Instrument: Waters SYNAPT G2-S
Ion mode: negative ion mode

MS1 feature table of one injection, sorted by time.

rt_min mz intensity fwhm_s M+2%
6.47 708.214 7.2e2 11 -
6.47 575.243 5.2e2 9 -
6.47 583.344 3.8e2 9 -
6.47 740.229 3.5e2 12 -
6.49 526.247 1.0e3 3 -
6.49 922.192 4.7e2 7 -
6.51 492.241 7.4e2 4 -
6.51 209.080 3.5e2 19 -
6.51 868.176 3.4e2 8 -
6.52 642.226 2.1e3 5 -
6.52 710.213 1.6e3 8 -
6.52 800.181 8.2e2 5 -
6.52 1027.554 7.2e2 7 -
6.52 513.332 6.9e2 4 -
6.52 597.242 6.8e2 5 -
6.52 612.193 6.3e2 6 -
6.52 513.398 5.9e2 5 -
6.52 514.081 3.5e2 7 -
6.54 570.226 2.9e3 5 41
6.54 596.222 2.8e3 4 8
6.54 852.203 2.7e3 6 -
6.54 1025.543 2.1e3 7 -
6.54 534.250 1.9e3 5 -
6.54 664.210 1.7e3 5 -
6.54 920.191 1.6e3 5 -
6.54 550.215 1.4e3 4 -
6.54 624.281 1.0e3 5 -
6.54 732.198 9.6e2 5 -
6.54 846.187 8.3e2 5 -
6.54 988.179 7.5e2 7 -
6.54 513.238 7.4e2 5 -
6.54 638.214 7.0e2 8 -
6.54 513.086 6.4e2 6 -
6.54 680.179 6.0e2 8 -
6.54 514.214 5.6e2 3 -
6.54 513.202 5.3e2 6 -
6.54 738.210 5.1e2 5 -
6.54 602.240 4.9e2 4 -
6.54 706.200 4.8e2 7 -
6.54 513.455 4.5e2 7 -
6.54 914.176 4.5e2 6 -
6.54 512.856 3.0e2 16 -
6.56 494.258 2.2e3 4 -
6.56 409.177 1.0e3 9 -
6.56 513.434 7.3e2 7 -
6.56 513.147 4.0e2 8 -
6.59 634.262 2.5e3 4 -
6.59 1033.546 6.6e2 5 -
6.59 806.494 4.3e2 18 -
6.59 330.879 2.9e2 16 -
6.62 778.204 6.5e2 10 -
6.64 439.187 2.5e3 9 -
6.64 520.909 8.3e2 17 -
6.64 309.101 7.8e2 3 -
6.64 446.905 6.4e2 17 -
6.64 666.214 3.7e2 11 -
6.64 333.172 3.1e2 14 -
6.64 810.528 2.9e2 14 -
6.64 431.155 2.8e2 6 -
6.66 130.966 2.1e3 19 -
6.66 854.225 4.1e2 15 -
6.66 102.957 3.9e2 11 -
6.66 306.920 3.7e2 11 -
6.66 190.928 3.1e2 10 -
6.67 146.961 1.0e3 16 -
6.67 232.924 5.7e2 16 -
6.67 336.108 4.5e2 5 -
6.67 563.280 3.8e2 7 -
6.67 485.253 3.3e2 4 -
6.67 157.012 3.0e2 18 -
6.67 543.267 2.8e2 9 -
6.67 192.082 2.8e2 11 -
6.69 570.310 1.7e3 4 -
6.69 260.093 1.5e3 4 -
6.69 154.947 8.2e2 20 -
6.69 528.302 7.8e2 8 -
6.69 298.943 4.5e2 16 -
6.69 193.084 4.0e2 10 -
6.69 166.911 3.5e2 11 -
6.69 308.098 3.2e2 21 -
6.69 650.866 3.1e2 5 -
6.71 180.973 1.9e3 16 -
6.71 384.935 1.5e3 17 -
6.71 500.274 1.4e3 8 -
6.71 461.168 9.1e2 6 -
6.71 255.067 8.9e2 5 -
6.71 588.896 7.7e2 17 -
6.71 766.538 6.3e2 16 -
6.71 194.905 6.1e2 21 -
6.71 714.506 5.9e2 12 -
6.71 387.201 5.8e2 9 -
6.71 499.270 4.5e2 7 -
6.71 764.521 3.5e2 8 -
6.71 301.119 3.4e2 5 -
6.71 172.958 3.2e2 20 -
6.71 382.895 3.0e2 17 -
6.71 790.540 2.8e2 16 -
6.72 489.321 1.5e3 4 -
6.72 171.103 1.3e3 9 -
6.72 435.198 1.1e3 5 -
